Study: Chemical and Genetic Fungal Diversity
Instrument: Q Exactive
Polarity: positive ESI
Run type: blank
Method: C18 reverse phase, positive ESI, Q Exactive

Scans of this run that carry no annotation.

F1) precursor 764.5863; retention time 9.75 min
67.0544 (5), 109.1012 (7), 199.1330 (92), 200.1365 (7), 311.2944 (100), 312.2979 (14), 389.2072 (5), 764.5934 (4)

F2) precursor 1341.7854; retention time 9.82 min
410.1402 (5), 412.1570 (21), 412.2824 (4), 430.1675 (9), 465.1318 (5), 483.2072 (5), 484.2144 (25), 485.2192 (4), 501.2173 (16), 502.2248 (18), 525.2410 (13), 607.2444 (5), 697.3132 (9), 769.3856 (9), 823.4332 (5), 841.4429 (32), 842.4470 (7), 869.4744 (10), 894.4826 (11), 912.4935 (100), 913.4961 (20)

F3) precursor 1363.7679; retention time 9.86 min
236.0894 (3), 410.1403 (4), 412.1570 (17), 430.1677 (6), 440.1888 (3), 465.1320 (4), 484.2144 (22), 485.2201 (3), 501.2179 (6), 502.2251 (14), 525.2413 (10), 607.2446 (3), 609.2989 (3), 697.3132 (7), 769.3857 (8), 823.4339 (4), 841.4429 (15), 869.4744 (6), 912.4937 (16), 913.4963 (4), 935.4830 (5), 1363.7694 (100)

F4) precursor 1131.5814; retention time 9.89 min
410.1406 (11), 412.1570 (54), 412.2815 (10), 430.1671 (17), 440.1888 (11), 465.1318 (22), 483.2078 (11), 484.2143 (54), 485.2193 (12), 501.2178 (20), 502.2248 (42), 525.2408 (30), 609.2617 (13), 680.3101 (10), 697.3147 (19), 769.3860 (23), 841.4427 (45), 842.4457 (13), 869.4750 (18), 912.4937 (100), 913.4968 (25), 1131.5822 (85)

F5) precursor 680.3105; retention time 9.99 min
147.1170 (7), 270.0420 (10), 288.0528 (9), 336.0766 (9), 364.0715 (8), 412.1568 (33), 421.1417 (12), 438.1445 (23), 440.1885 (10), 442.2055 (10), 447.1177 (9), 448.1272 (7), 453.1838 (8), 465.1317 (100), 466.1345 (13), 483.2068 (7), 485.2227 (8), 609.2615 (84), 610.2646 (21), 637.2927 (27), 638.2971 (7), 680.3109 (40)

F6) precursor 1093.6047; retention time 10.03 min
198.1124 (16), 336.0762 (16), 364.0718 (18), 412.1570 (23), 438.1437 (48), 448.1286 (23), 465.1318 (51), 467.2130 (19), 476.1588 (12), 483.2101 (13), 484.2142 (18), 499.2028 (23), 607.2461 (32), 609.2621 (24), 662.2993 (15), 664.3151 (26), 680.3106 (36), 825.4495 (23), 878.4882 (67), 879.4890 (17), 896.4987 (100), 897.5018 (26)

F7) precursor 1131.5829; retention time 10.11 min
410.1407 (10), 412.1570 (50), 430.1680 (17), 440.1883 (9), 465.1319 (22), 484.2146 (54), 485.2201 (11), 501.2181 (19), 502.2256 (35), 525.2417 (24), 607.2457 (10), 609.2587 (16), 680.3085 (13), 697.3146 (17), 769.3867 (18), 823.4354 (9), 841.4427 (44), 842.4465 (14), 869.4752 (15), 912.4937 (98), 913.4976 (32), 1131.5823 (100)

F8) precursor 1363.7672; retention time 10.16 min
236.0895 (5), 380.2192 (4), 410.1412 (4), 412.1570 (23), 412.2820 (4), 430.1678 (8), 465.1315 (6), 484.2142 (27), 485.2199 (5), 501.2178 (9), 502.2251 (19), 525.2414 (14), 607.2455 (4), 697.3140 (10), 769.3863 (12), 823.4343 (5), 841.4427 (18), 869.4747 (8), 912.4937 (18), 913.4973 (4), 935.4808 (7), 1363.7690 (100)

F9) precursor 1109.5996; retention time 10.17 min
198.1125 (23), 412.1569 (49), 430.1671 (26), 438.1440 (17), 440.1884 (14), 453.1831 (13), 465.1317 (70), 483.2061 (24), 484.2148 (27), 501.2174 (66), 502.2232 (20), 609.2603 (99), 610.2627 (16), 637.2921 (27), 680.3104 (100), 681.3124 (19), 823.4343 (14), 841.4435 (24), 894.4833 (59), 895.4841 (13), 912.4937 (61), 913.4965 (16)

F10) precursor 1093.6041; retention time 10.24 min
198.1127 (33), 364.0717 (20), 412.1566 (28), 438.1433 (57), 448.1281 (27), 465.1320 (56), 467.2130 (24), 476.1594 (14), 483.2094 (18), 484.2161 (23), 499.2013 (23), 607.2458 (41), 609.2645 (30), 662.3023 (20), 664.3141 (28), 680.3112 (49), 825.4475 (25), 878.4874 (72), 879.4880 (20), 895.7311 (14), 896.4985 (100), 897.5041 (29)

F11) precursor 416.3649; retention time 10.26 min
150.0676 (27), 151.0754 (100), 152.0827 (11), 164.0833 (4), 177.0910 (4), 191.1068 (29), 398.2690 (4), 416.3647 (83)

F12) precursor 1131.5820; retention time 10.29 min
412.1568 (40), 430.1673 (14), 440.1878 (8), 453.1835 (7), 465.1319 (14), 484.2145 (43), 485.2194 (9), 501.2175 (17), 502.2250 (29), 525.2408 (22), 607.2470 (8), 609.2640 (10), 697.3143 (15), 769.3860 (15), 823.4340 (8), 841.4431 (46), 842.4461 (14), 869.4745 (15), 894.4846 (9), 912.4935 (100), 913.4971 (34), 1131.5779 (82)

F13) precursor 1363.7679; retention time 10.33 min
236.0893 (5), 410.1395 (5), 412.1570 (24), 430.1674 (8), 440.1883 (5), 465.1320 (6), 484.2144 (30), 485.2205 (4), 501.2174 (8), 502.2251 (18), 525.2413 (14), 607.2458 (5), 679.3024 (4), 697.3136 (10), 769.3857 (11), 823.4326 (4), 841.4431 (17), 842.4455 (4), 869.4744 (8), 912.4938 (17), 935.4825 (6), 1363.7694 (100)

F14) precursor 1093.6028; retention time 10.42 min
198.1125 (43), 412.1558 (27), 438.1437 (56), 448.1281 (27), 465.1324 (51), 467.2124 (24), 483.2067 (19), 484.2150 (24), 499.2024 (22), 596.2543 (18), 607.2488 (32), 609.2599 (30), 637.2905 (14), 662.3055 (15), 664.3154 (25), 680.3109 (49), 825.4523 (24), 878.4871 (68), 879.4846 (19), 895.7336 (16), 896.4988 (100), 897.4999 (25)

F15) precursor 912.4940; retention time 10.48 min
408.1252 (11), 410.1412 (25), 412.1571 (88), 412.2814 (13), 413.1609 (16), 430.1677 (32), 440.1885 (15), 465.1325 (16), 483.2069 (16), 484.2144 (100), 485.2196 (22), 501.2175 (47), 502.2247 (69), 525.2410 (24), 609.2990 (12), 679.3034 (13), 697.3137 (19), 769.3864 (15), 841.4430 (66), 842.4469 (24), 869.4747 (24), 912.4939 (79)

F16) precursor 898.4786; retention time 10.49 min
396.1250 (15), 398.1414 (54), 410.1425 (14), 412.1584 (57), 416.1525 (19), 430.1701 (18), 451.1157 (15), 470.1985 (60), 484.2146 (62), 485.2213 (19), 487.2019 (30), 488.2093 (39), 501.2180 (28), 502.2248 (44), 511.2258 (27), 525.2414 (29), 683.2976 (30), 755.3695 (24), 827.4296 (95), 828.4321 (28), 855.4590 (32), 898.4792 (100)

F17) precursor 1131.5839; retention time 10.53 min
410.1412 (10), 412.1570 (53), 430.1681 (20), 453.1848 (9), 465.1317 (17), 483.2082 (10), 484.2143 (60), 485.2212 (12), 501.2177 (18), 502.2245 (42), 525.2410 (28), 607.2463 (10), 609.2707 (12), 697.3135 (22), 769.3849 (21), 823.4322 (10), 841.4426 (54), 842.4503 (13), 869.4750 (20), 912.4940 (100), 913.4965 (30), 1131.5770 (74)

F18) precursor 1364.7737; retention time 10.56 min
410.1413 (7), 412.1567 (32), 413.1599 (9), 430.1674 (12), 465.1318 (7), 484.2142 (36), 485.2187 (12), 501.2174 (11), 502.2249 (26), 503.2301 (8), 525.2419 (19), 697.3132 (12), 769.3857 (13), 770.3880 (8), 841.4421 (20), 842.4464 (14), 869.4741 (8), 870.4747 (7), 912.4929 (17), 913.4944 (11), 935.4834 (8), 1364.7717 (100)

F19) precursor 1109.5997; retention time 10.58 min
198.1125 (30), 412.1569 (45), 430.1676 (23), 438.1421 (16), 440.1883 (12), 465.1319 (62), 483.2074 (26), 484.2136 (26), 485.2214 (11), 501.2175 (54), 502.2226 (19), 609.2603 (96), 610.2651 (16), 637.2933 (30), 662.2982 (11), 680.3102 (100), 681.3135 (19), 823.4352 (13), 841.4409 (18), 894.4821 (44), 912.4936 (54), 913.4977 (13)

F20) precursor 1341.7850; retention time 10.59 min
412.1567 (34), 413.1605 (9), 430.1671 (14), 483.2069 (8), 484.2141 (45), 485.2191 (15), 501.2169 (24), 502.2243 (34), 525.2416 (22), 526.2454 (9), 697.3156 (15), 769.3842 (14), 770.3879 (9), 841.4426 (42), 842.4459 (29), 869.4752 (13), 870.4788 (10), 894.4821 (13), 895.4822 (11), 912.4937 (100), 913.4970 (80), 914.5011 (12)

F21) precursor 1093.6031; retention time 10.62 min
336.0762 (24), 364.0716 (30), 412.1567 (39), 438.1435 (80), 440.1890 (18), 448.1270 (30), 465.1321 (95), 467.2145 (35), 468.2186 (21), 483.2061 (28), 484.2148 (34), 499.2023 (28), 607.2458 (38), 609.2604 (63), 637.2896 (21), 662.2991 (24), 664.3150 (24), 680.3114 (73), 825.4492 (31), 878.4879 (68), 896.4974 (100), 897.5010 (25)

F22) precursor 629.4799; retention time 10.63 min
362.1877 (16), 418.2507 (40), 419.2535 (7), 474.3133 (100), 475.3166 (17), 530.3763 (47), 531.3795 (10), 586.4382 (51), 587.4417 (12)

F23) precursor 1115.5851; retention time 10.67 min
412.1577 (25), 440.1881 (9), 465.1327 (18), 468.2219 (11), 483.2063 (9), 484.2160 (19), 502.2239 (14), 525.2424 (12), 596.2556 (17), 609.2994 (28), 637.2924 (9), 650.3247 (12), 652.3150 (9), 703.3030 (11), 825.4492 (50), 826.4518 (10), 839.4252 (12), 853.4661 (12), 878.4846 (11), 896.4986 (88), 897.5025 (20), 1115.5865 (100)

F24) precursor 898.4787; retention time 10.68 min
398.1414 (46), 412.1581 (53), 413.1613 (14), 416.1523 (20), 430.1710 (16), 451.1162 (16), 470.1986 (56), 484.2144 (61), 485.2197 (19), 487.2013 (28), 488.2092 (38), 501.2180 (27), 502.2247 (41), 511.2257 (27), 525.2411 (31), 683.2980 (29), 755.3705 (24), 826.4485 (15), 827.4292 (85), 828.4321 (24), 855.4590 (32), 898.4794 (100)

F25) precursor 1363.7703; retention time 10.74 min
236.0893 (8), 412.1567 (36), 413.1602 (10), 430.1674 (12), 484.2142 (43), 485.2184 (17), 501.2171 (12), 502.2245 (32), 503.2285 (9), 525.2418 (23), 526.2451 (8), 697.3129 (14), 698.3154 (8), 769.3859 (16), 770.3890 (10), 841.4428 (25), 842.4464 (16), 869.4744 (10), 912.4933 (25), 913.4971 (18), 935.4833 (11), 1363.7695 (100)

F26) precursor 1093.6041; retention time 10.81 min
198.1125 (24), 309.2791 (24), 364.0705 (21), 412.1570 (33), 438.1441 (76), 448.1289 (26), 465.1324 (64), 467.2129 (27), 483.2094 (23), 484.2137 (27), 499.2026 (25), 607.2462 (33), 609.2591 (56), 637.2941 (21), 662.3003 (25), 664.3145 (33), 680.3101 (72), 825.4490 (27), 878.4873 (81), 879.4926 (21), 896.4984 (100), 897.4999 (32)

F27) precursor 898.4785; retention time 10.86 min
396.1249 (18), 398.1412 (59), 410.1425 (18), 412.1583 (66), 413.1618 (20), 416.1524 (19), 451.1158 (18), 470.1986 (65), 484.2145 (64), 485.2199 (22), 487.2018 (27), 488.2094 (35), 501.2189 (28), 502.2249 (39), 511.2256 (28), 525.2413 (30), 683.2977 (32), 755.3702 (23), 827.4302 (90), 828.4318 (28), 855.4599 (31), 898.4796 (100)

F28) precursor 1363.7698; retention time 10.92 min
236.0892 (4), 380.2191 (4), 410.1399 (4), 412.1571 (17), 430.1678 (6), 440.1884 (4), 465.1320 (4), 483.2080 (4), 484.2144 (23), 485.2206 (4), 501.2176 (6), 502.2250 (15), 525.2412 (12), 607.2444 (4), 697.3138 (8), 769.3854 (9), 841.4431 (16), 869.4741 (7), 912.4941 (15), 934.4785 (4), 935.4835 (7), 1363.7690 (100)

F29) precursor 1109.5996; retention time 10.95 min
198.1127 (16), 309.2800 (14), 412.1575 (56), 421.1397 (13), 430.1665 (19), 438.1441 (15), 440.1880 (14), 453.1827 (13), 465.1314 (75), 483.2087 (25), 484.2154 (27), 501.2177 (45), 502.2260 (13), 525.2423 (16), 609.2597 (100), 610.2641 (17), 637.2930 (31), 680.3107 (83), 841.4393 (20), 894.4855 (42), 912.4954 (45), 913.4972 (12)

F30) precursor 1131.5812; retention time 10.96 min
412.1571 (42), 430.1683 (16), 453.1852 (8), 465.1318 (16), 483.2054 (10), 484.2144 (54), 485.2213 (11), 501.2168 (20), 502.2247 (38), 525.2421 (26), 607.2436 (9), 609.2976 (8), 697.3140 (19), 769.3867 (25), 823.4383 (10), 841.4445 (51), 842.4451 (12), 869.4772 (17), 894.4832 (9), 912.4941 (100), 913.4975 (29), 1131.5736 (49)

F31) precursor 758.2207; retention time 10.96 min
73.0469 (12), 91.0574 (43), 114.0735 (16), 149.0450 (10), 167.0555 (39), 184.0734 (7), 190.0717 (8), 221.0847 (6), 225.0431 (18), 239.0950 (31), 281.0504 (10), 285.0097 (8), 299.0618 (100), 300.0628 (13), 322.0777 (7), 344.9764 (13), 355.0699 (15), 359.0286 (38), 360.0287 (7), 415.0367 (15), 429.0887 (17), 503.1075 (12)

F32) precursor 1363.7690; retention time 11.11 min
236.0894 (6), 380.2193 (5), 410.1407 (5), 412.1569 (27), 430.1674 (8), 440.1891 (5), 465.1322 (6), 483.2079 (5), 484.2144 (32), 485.2195 (5), 501.2176 (8), 502.2250 (21), 525.2411 (15), 697.3131 (10), 769.3854 (11), 841.4429 (18), 842.4470 (5), 869.4743 (9), 912.4933 (18), 934.4737 (5), 935.4832 (8), 1363.7688 (100)

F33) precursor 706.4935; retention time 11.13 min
57.0703 (8), 327.0779 (5), 383.1407 (25), 439.2032 (58), 440.2065 (11), 495.2661 (100), 496.2695 (22), 551.3293 (43), 552.3326 (11), 607.3913 (41), 608.3945 (12), 663.4534 (37), 664.4567 (12)

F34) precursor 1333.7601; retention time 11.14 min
163.0240 (3), 236.0895 (8), 380.2197 (8), 406.2357 (3), 412.1572 (7), 430.1671 (3), 434.2683 (4), 484.2147 (9), 502.2249 (7), 525.2405 (5), 697.3177 (3), 769.3884 (3), 811.4326 (5), 841.4434 (6), 882.4788 (3), 905.4758 (7), 912.4970 (5), 917.4705 (3), 922.4753 (3), 935.4849 (18), 936.4818 (5), 1333.7570 (100)

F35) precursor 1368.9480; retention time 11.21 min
383.1404 (13), 439.2031 (42), 440.2065 (5), 495.2658 (100), 496.2693 (14), 551.3289 (57), 552.3323 (9), 607.3911 (41), 608.3945 (7), 663.4532 (55), 664.4565 (11)

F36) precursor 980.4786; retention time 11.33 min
89.0600 (8), 309.2789 (29), 410.1404 (8), 412.1572 (37), 430.1686 (14), 440.1869 (9), 484.2147 (48), 485.2186 (8), 501.2177 (22), 502.2244 (30), 525.2410 (23), 607.2437 (7), 697.3149 (12), 769.3856 (11), 841.4429 (38), 842.4429 (7), 869.4705 (11), 894.4818 (8), 912.4936 (100), 913.4973 (24), 934.4708 (7), 980.4781 (26)

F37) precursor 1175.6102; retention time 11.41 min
176.0319 (15), 232.0945 (28), 236.0894 (17), 380.2191 (15), 412.1569 (20), 430.1685 (8), 484.2144 (22), 501.2188 (9), 502.2249 (16), 524.2048 (8), 525.2425 (11), 697.3119 (7), 769.3859 (8), 841.4423 (17), 891.4575 (8), 912.4940 (40), 913.4954 (12), 934.4769 (18), 935.4820 (21), 966.5013 (78), 967.5038 (24), 1175.6091 (100)

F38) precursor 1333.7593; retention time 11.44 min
163.0240 (5), 236.0896 (10), 380.2200 (8), 406.2354 (3), 412.1575 (10), 430.1686 (3), 434.2661 (4), 484.2145 (9), 502.2244 (7), 525.2421 (5), 595.2865 (3), 609.3033 (3), 769.3842 (3), 811.4322 (6), 841.4418 (4), 882.4853 (3), 905.4717 (7), 912.4946 (4), 922.4729 (3), 935.4841 (15), 936.4870 (3), 1333.7568 (100)

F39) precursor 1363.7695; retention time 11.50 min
236.0895 (7), 410.1407 (6), 412.1570 (29), 412.2819 (6), 430.1678 (10), 440.1885 (6), 453.1839 (5), 465.1316 (7), 484.2145 (35), 501.2176 (9), 502.2250 (24), 525.2413 (17), 607.2458 (6), 697.3138 (12), 769.3862 (15), 823.4332 (6), 841.4429 (21), 842.4454 (6), 869.4747 (9), 912.4935 (18), 935.4840 (8), 1363.7693 (100)

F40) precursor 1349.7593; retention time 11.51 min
163.0239 (6), 236.0893 (8), 380.2187 (6), 398.1410 (4), 412.1573 (13), 465.1315 (5), 470.1957 (4), 484.2144 (15), 485.2183 (5), 502.2256 (10), 525.2416 (6), 685.4342 (51), 686.4376 (59), 687.4413 (12), 727.4648 (6), 826.4479 (5), 827.4362 (6), 841.4436 (5), 898.4810 (5), 920.4857 (5), 936.4860 (4), 1349.7617 (100)

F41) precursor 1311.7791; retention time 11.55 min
309.2790 (100), 310.2824 (70), 311.2853 (19), 412.1571 (20), 430.1685 (8), 484.2142 (19), 501.2181 (17), 502.2253 (14), 525.2424 (10), 595.2836 (8), 596.2541 (7), 609.3018 (8), 811.4323 (24), 825.4238 (10), 841.4443 (12), 864.4739 (10), 882.4835 (52), 883.4863 (12), 894.4851 (12), 896.5024 (12), 912.4937 (29), 913.4984 (9)

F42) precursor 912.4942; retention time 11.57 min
410.1413 (22), 412.1572 (89), 412.2821 (14), 413.1605 (13), 428.1516 (11), 430.1676 (33), 440.1888 (15), 465.1322 (15), 483.2073 (15), 484.2145 (100), 485.2199 (19), 501.2176 (39), 502.2250 (76), 503.2293 (12), 525.2415 (29), 607.2449 (11), 697.3139 (17), 769.3862 (17), 841.4431 (52), 842.4468 (17), 869.4763 (18), 912.4942 (58)

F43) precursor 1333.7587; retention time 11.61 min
163.0242 (5), 236.0895 (10), 380.2195 (7), 406.2343 (3), 412.1578 (9), 434.2654 (3), 465.1315 (3), 484.2142 (9), 502.2251 (7), 524.2064 (3), 525.2433 (5), 609.3046 (3), 769.3850 (3), 811.4341 (5), 841.4423 (3), 882.4821 (3), 905.4722 (8), 912.4921 (4), 922.4731 (3), 935.4833 (13), 936.4897 (4), 1333.7579 (100)

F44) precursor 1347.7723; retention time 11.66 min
163.0242 (6), 236.0896 (8), 380.2197 (6), 406.2355 (4), 412.1571 (12), 434.2664 (3), 465.1320 (4), 484.2151 (9), 502.2248 (6), 525.2430 (5), 596.2548 (3), 607.2446 (4), 609.2984 (6), 825.4486 (9), 841.4414 (3), 896.4974 (8), 912.4951 (3), 918.4876 (3), 919.4899 (8), 935.4827 (8), 936.4826 (4), 1347.7734 (100)

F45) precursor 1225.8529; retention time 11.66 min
310.2827 (1), 943.5931 (3), 944.5978 (2), 1225.8535 (100)

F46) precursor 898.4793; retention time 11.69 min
398.1415 (63), 412.1587 (73), 413.1614 (22), 416.1524 (25), 430.1707 (24), 451.1158 (19), 470.1993 (72), 484.2142 (78), 485.2212 (26), 487.2018 (36), 488.2097 (49), 501.2180 (37), 502.2253 (55), 511.2257 (36), 525.2422 (40), 683.2983 (29), 755.3701 (26), 826.4515 (26), 827.4310 (100), 828.4321 (28), 855.4590 (31), 898.4794 (100)

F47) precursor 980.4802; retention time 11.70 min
309.2788 (9), 410.1416 (12), 412.1573 (45), 412.2821 (7), 430.1679 (15), 453.1840 (8), 465.1332 (10), 484.2148 (53), 501.2183 (21), 502.2252 (36), 525.2419 (26), 607.2484 (8), 609.2980 (8), 697.3137 (16), 769.3862 (14), 841.4442 (41), 842.4457 (9), 869.4762 (12), 912.4933 (100), 913.4975 (24), 934.4809 (9), 980.4770 (29)

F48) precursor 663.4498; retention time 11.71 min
57.0703 (12), 283.2640 (5), 309.2790 (25), 327.0779 (13), 383.1409 (35), 384.1445 (5), 439.2035 (60), 440.2075 (9), 495.2662 (100), 496.2700 (18), 551.3293 (43), 552.3337 (10), 607.3914 (33), 608.3965 (8), 663.4542 (11)

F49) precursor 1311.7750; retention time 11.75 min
309.2789 (48), 310.2826 (16), 412.1568 (28), 430.1676 (14), 483.2079 (17), 484.2150 (37), 501.2184 (31), 502.2245 (26), 525.2416 (16), 595.2830 (18), 609.3051 (17), 811.4319 (46), 825.4203 (21), 839.4444 (15), 841.4419 (20), 864.4733 (22), 882.4822 (100), 883.4859 (27), 894.4836 (25), 896.4993 (32), 912.4935 (45), 913.4973 (16)

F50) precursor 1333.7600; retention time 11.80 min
163.0240 (6), 236.0894 (11), 380.2195 (7), 406.2351 (4), 412.1572 (11), 434.2654 (4), 465.1315 (3), 484.2145 (11), 502.2251 (6), 524.2076 (3), 525.2437 (4), 595.2845 (3), 609.3023 (4), 811.4316 (6), 825.4337 (3), 841.4419 (4), 905.4718 (7), 912.4920 (4), 921.4708 (3), 935.4833 (12), 936.4879 (3), 1333.7570 (100)

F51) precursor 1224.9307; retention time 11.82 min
309.2788 (100), 310.2821 (11), 1224.9290 (8)

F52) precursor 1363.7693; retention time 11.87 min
236.0894 (5), 380.2197 (4), 410.1414 (4), 412.1570 (22), 412.2823 (4), 430.1680 (8), 465.1324 (5), 484.2144 (27), 501.2177 (8), 502.2252 (18), 525.2414 (13), 607.2457 (4), 609.3000 (4), 697.3134 (11), 769.3856 (11), 823.4332 (4), 841.4432 (19), 842.4443 (4), 869.4750 (8), 912.4938 (18), 935.4835 (7), 1363.7695 (100)

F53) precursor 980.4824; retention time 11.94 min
309.2788 (11), 410.1419 (11), 412.1567 (47), 412.2835 (10), 430.1683 (19), 440.1887 (9), 465.1295 (10), 483.2075 (10), 484.2148 (57), 485.2203 (9), 501.2175 (21), 502.2254 (40), 525.2412 (27), 607.2479 (9), 697.3148 (17), 769.3848 (18), 841.4436 (46), 842.4471 (11), 869.4711 (13), 912.4943 (100), 913.4970 (29), 980.4821 (29)

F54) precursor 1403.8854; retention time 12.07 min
97.0285 (1), 347.0946 (5), 365.1044 (1), 461.2046 (2), 509.1479 (5), 519.2927 (3), 521.3081 (3), 527.1584 (1), 567.1889 (4), 681.3451 (1), 683.3562 (1), 784.4843 (3), 785.4890 (1), 799.5309 (2), 843.3958 (8), 844.4008 (2), 845.4113 (17), 846.4132 (3), 1079.7684 (1), 1123.6378 (15), 1124.6406 (5), 1403.8839 (100)

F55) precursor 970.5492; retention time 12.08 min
410.1408 (10), 412.1570 (48), 412.2826 (9), 430.1679 (17), 440.1883 (9), 453.1831 (7), 465.1324 (10), 483.2068 (9), 484.2142 (54), 485.2191 (11), 501.2178 (26), 502.2247 (41), 525.2417 (26), 607.2455 (7), 697.3130 (17), 769.3867 (13), 841.4432 (54), 842.4465 (16), 869.4751 (17), 894.4836 (10), 912.4938 (100), 913.4962 (34)

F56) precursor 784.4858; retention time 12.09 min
86.0965 (10), 124.9376 (7), 124.9999 (4), 184.0734 (100), 185.0770 (10), 461.2040 (8), 784.4807 (10)

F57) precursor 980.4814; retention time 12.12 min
184.0730 (15), 410.1411 (11), 412.1571 (40), 412.2838 (6), 430.1677 (14), 440.1870 (6), 465.1296 (11), 484.2138 (43), 485.2159 (7), 501.2180 (21), 502.2243 (34), 525.2420 (20), 609.2958 (8), 697.3144 (15), 769.3839 (13), 841.4448 (38), 842.4471 (10), 869.4777 (9), 894.4783 (8), 912.4940 (100), 913.4994 (22), 980.4834 (24)

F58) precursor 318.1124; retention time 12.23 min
198.8549 (5), 226.8490 (6), 236.0582 (5), 244.8599 (22), 253.8479 (4), 254.0702 (11), 254.8442 (25), 271.8583 (10), 272.0808 (100), 272.8549 (63), 273.0845 (6), 277.0870 (8), 277.8600 (12), 290.0916 (31), 294.8757 (4), 295.0966 (35), 295.8701 (26), 313.1055 (4), 318.1133 (10)

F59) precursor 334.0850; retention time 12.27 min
158.9741 (8), 176.9847 (4), 252.0308 (7), 270.0425 (59), 271.0452 (4), 288.0531 (65), 289.0566 (5), 293.0584 (100), 294.0623 (9), 311.0690 (26), 334.0850 (44)

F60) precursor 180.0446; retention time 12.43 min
56.9651 (16), 70.9419 (17), 72.9372 (5), 88.9524 (8), 97.9914 (9), 111.9684 (100), 113.9638 (21), 116.0020 (6), 116.9721 (20), 120.0446 (5), 129.9790 (52), 131.9744 (13), 139.9634 (28), 139.9885 (12), 152.9950 (14), 154.9902 (4), 157.9740 (43), 157.9927 (7)

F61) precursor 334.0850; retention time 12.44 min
158.9741 (9), 176.9847 (4), 252.0312 (7), 270.0426 (59), 271.0457 (4), 288.0532 (65), 289.0566 (5), 293.0585 (100), 294.0629 (9), 311.0691 (27), 334.0851 (25)
